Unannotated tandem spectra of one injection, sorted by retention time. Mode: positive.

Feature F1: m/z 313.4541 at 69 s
s, over 50%: 109.0566; 132.9905; 135.0843; 137.1155; 180.0219; 238.8316; 251.0515; 257.1158; 269.3018; 272.2720; 296.0867; 296.9200; 304.8657
m, 15 to 50%: 211.2007

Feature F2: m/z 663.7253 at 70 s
s, over 50%: 551.2174; 607.3181
m, 15 to 50%: 495.1749; 551.3873; 552.3031; 608.3027
w, up to 15%: 496.0535; 589.0219; 606.8585; 618.0212; 624.3344; 627.8347; 630.8032; 631.3041

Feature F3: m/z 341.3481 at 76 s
s, over 50%: 205.8140; 207.1155; 282.2869; 285.2314; 325.0846
m, 15 to 50%: 109.0711; 123.0172; 132.9810; 214.1780; 247.1153; 295.1474; 314.1339; 322.2026; 324.0328

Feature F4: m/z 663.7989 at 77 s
s, over 50%: 551.2752; 607.3113
m, 15 to 50%: 495.2083; 552.3032; 608.2406
w, up to 15%: 241.1782; 460.1780; 489.0218; 496.1899; 524.2096; 553.2098; 581.9922; 582.8666; 618.0063

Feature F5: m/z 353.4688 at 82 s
s, over 50%: 164.9555; 214.8986; 285.0496
m, 15 to 50%: 216.8966; 229.9903; 252.1155; 286.9576; 293.0989; 306.9848; 312.0215; 320.9084; 334.0205; 334.2103; 336.9590

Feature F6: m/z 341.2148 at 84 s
s, over 50%: 111.1185; 123.1120; 285.2676; 295.1467; 321.8030; 323.0209
m, 15 to 50%: 101.1157; 109.0593; 197.0217; 247.2719; 314.1781; 323.1693; 324.8129; 330.0844

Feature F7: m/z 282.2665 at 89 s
s, over 50%: 163.0016; 179.9593; 221.1683; 247.1881; 263.1448; 265.2026
m, 15 to 50%: 126.0842; 135.0977; 149.1684; 177.1936; 178.9977; 191.1279; 264.0649; 267.0844

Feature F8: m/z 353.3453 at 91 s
s, over 50%: 164.9819; 214.8784; 284.9844; 334.1027
m, 15 to 50%: 176.8968; 241.1154; 241.8031; 293.0225; 307.1042; 311.0983; 317.8969; 320.9865; 335.9614; 338.9592

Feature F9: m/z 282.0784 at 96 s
s, over 50%: 179.9880; 247.2504
m, 15 to 50%: 133.0085; 135.1156; 142.1660; 149.1613; 166.0968; 175.0985; 201.8923; 224.8972; 263.1039; 264.2669; 265.2095; 267.8976

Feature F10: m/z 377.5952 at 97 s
s, over 50%: 251.1479
m, 15 to 50%: 157.1087; 159.1603; 171.1139; 197.0428; 226.0325; 239.1490; 249.1993; 252.1247; 293.1463; 361.1910
w, up to 15%: 149.0665; 155.0699; 211.0255

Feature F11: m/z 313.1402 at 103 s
s, over 50%: 123.1120; 225.0843; 250.9541; 255.8702; 257.2380; 296.2676
m, 15 to 50%: 213.0215; 213.8969; 222.8055; 293.0532; 294.1832; 295.0584; 297.1902; 310.8657

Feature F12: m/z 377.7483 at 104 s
s, over 50%: 251.1269
m, 15 to 50%: 144.0583; 157.0842; 159.1041; 168.9805; 171.0802; 197.0812; 225.0295; 251.2696; 252.1927; 265.1804; 361.2370
w, up to 15%: 254.1016; 305.0530

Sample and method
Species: Fungi
MS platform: amaZon X
Preparation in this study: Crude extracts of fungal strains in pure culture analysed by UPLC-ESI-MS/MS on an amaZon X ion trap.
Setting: root endosphere isolate
Material: crude extract of pure fungal culture
Method: UPLC-ESI-MS/MS, amaZon X
Study: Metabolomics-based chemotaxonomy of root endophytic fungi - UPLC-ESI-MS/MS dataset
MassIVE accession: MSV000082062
